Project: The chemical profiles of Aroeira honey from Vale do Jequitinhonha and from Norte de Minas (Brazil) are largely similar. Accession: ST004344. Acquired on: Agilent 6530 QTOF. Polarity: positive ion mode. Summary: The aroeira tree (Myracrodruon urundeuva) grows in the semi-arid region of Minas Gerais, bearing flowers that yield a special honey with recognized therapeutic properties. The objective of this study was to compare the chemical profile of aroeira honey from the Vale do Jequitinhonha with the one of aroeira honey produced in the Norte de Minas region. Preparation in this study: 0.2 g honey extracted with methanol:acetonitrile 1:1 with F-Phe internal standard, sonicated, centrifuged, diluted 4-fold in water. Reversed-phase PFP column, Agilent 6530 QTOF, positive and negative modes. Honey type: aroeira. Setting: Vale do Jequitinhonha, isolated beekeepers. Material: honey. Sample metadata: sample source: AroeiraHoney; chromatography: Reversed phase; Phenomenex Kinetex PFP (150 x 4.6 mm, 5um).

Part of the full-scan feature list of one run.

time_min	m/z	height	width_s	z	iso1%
1.17	165.902	1.6e3	4	-	-
1.17	244.942	1.5e3	3	-	-
1.19	250.087	1.7e3	29	-	-
1.19	331.319	1.4e3	6	-	-
1.20	105.070	1.1e3	8	-	-
1.21	279.159	2.6e3	14	-	-
1.21	558.435	1.0e3	6	-	-
1.21	127.071	9.9e2	5	-	-
1.22	236.150	1.0e3	7	-	-
1.22	162.065	8.8e2	7	-	-
1.23	122.097	2.9e3	2	-	-
1.23	167.034	2.2e3	16	-	-
1.23	122.965	1.4e3	4	-	-
1.24	273.184	1.9e3	17	-	-
1.24	113.060	1.5e3	6	-	-
1.24	223.096	1.2e3	5	-	-
1.24	271.205	1.2e3	15	-	-
1.24	124.038	1.1e3	9	-	-
1.24	161.095	9.6e2	8	-	-
1.25	111.044	1.8e3	26	-	-
1.26	105.034	1.5e3	13	-	-
1.26	213.185	1.3e3	12	-	-
1.26	273.222	1.2e3	14	-	-
1.26	135.079	1.1e3	13	-	-
1.26	110.977	9.9e2	8	-	-
1.26	127.039	2.1e3	17	-	-
1.26	447.347	1.1e3	14	-	-
1.26	121.099	1.0e3	3	-	-
1.26	152.057	9.4e2	6	-	-
1.28	179.070	1.6e3	14	-	-
1.29	244.940	1.7e3	7	-	-
1.29	338.343	1.3e3	20	-	-
1.29	114.066	1.3e3	10	-	-
1.30	115.039	1.1e3	5	-	-
1.31	441.802	1.2e3	26	-	-
1.31	392.288	2.1e3	31	-	-
1.31	331.323	1.1e3	8	-	-
1.32	234.150	1.4e3	10	-	-
1.32	122.947	1.0e3	4	-	-
1.32	150.112	1.0e3	17	-	-
1.33	371.317	1.4e3	23	-	-
1.33	124.040	1.2e3	5	-	-
1.34	109.943	1.6e3	3	-	-
1.34	297.241	1.4e3	10	-	-
1.35	122.097	2.8e3	3	-	-
1.35	241.944	2.1e3	13	-	-
1.35	109.101	1.6e3	19	-	-
1.35	134.943	8.5e2	17	-	-
1.35	163.037	8.5e2	7	-	-
1.36	133.065	1.5e3	12	-	-
1.36	255.268	1.1e3	7	-	-
1.36	338.345	9.5e2	6	-	-
1.36	198.931	9.2e2	14	-	-
1.37	234.147	1.5e3	7	-	-
1.37	315.156	1.0e3	11	-	-
1.37	121.082	9.2e2	9	-	-
1.37	257.246	1.1e3	7	-	-
1.37	297.237	9.4e2	5	-	-
1.37	449.787	9.0e2	4	-	-
1.38	216.121	9.9e2	15	-	-
1.40	109.028	1.7e3	9	-	-
1.40	151.029	9.3e2	7	-	-
1.40	127.074	8.8e2	5	-	-
1.41	141.961	9.6e2	6	-	-
1.42	244.941	1.8e3	53	-	-
1.42	154.977	9.4e2	6	-	-
1.42	203.053	2.8e3	10	-	-
1.42	273.182	1.2e3	4	-	-
1.42	146.095	1.1e3	9	-	-
1.42	309.123	1.0e3	8	-	-
1.43	223.065	1.3e3	9	-	-
1.43	142.905	9.5e2	17	-	-
1.44	144.101	9.3e2	9	-	-
1.44	216.940	9.2e2	9	-	-
1.45	100.932	1.5e3	13	-	-
1.45	283.260	9.2e2	3	-	-
1.46	132.004	1.0e3	6	-	-
1.46	101.060	8.6e2	21	-	-
1.47	141.957	9.4e2	5	-	-
1.48	141.001	1.7e3	5	-	-
1.48	445.795	1.0e3	15	-	-
1.48	263.239	8.9e2	9	-	-
1.48	234.149	1.5e3	9	-	-
1.48	353.305	1.1e3	14	-	-
1.48	331.318	1.1e3	4	-	-
1.49	243.940	1.1e3	18	-	-
1.49	126.964	1.0e3	6	-	-
1.50	150.114	9.2e2	4	-	-
1.51	109.943	1.7e3	4	-	-
1.51	125.928	1.3e3	3	-	-
1.51	123.118	9.0e2	10	-	-
1.51	218.931	9.0e2	15	-	-
1.52	315.155	1.7e3	5	-	-
1.52	297.242	1.5e3	5	-	-
1.52	129.055	1.3e3	26	-	-
1.52	106.972	1.2e3	26	-	-
1.52	107.086	9.3e2	5	-	-
1.53	113.059	1.4e3	4	-	-
1.53	371.314	1.3e3	6	-	-
1.53	213.185	1.1e3	2	-	-
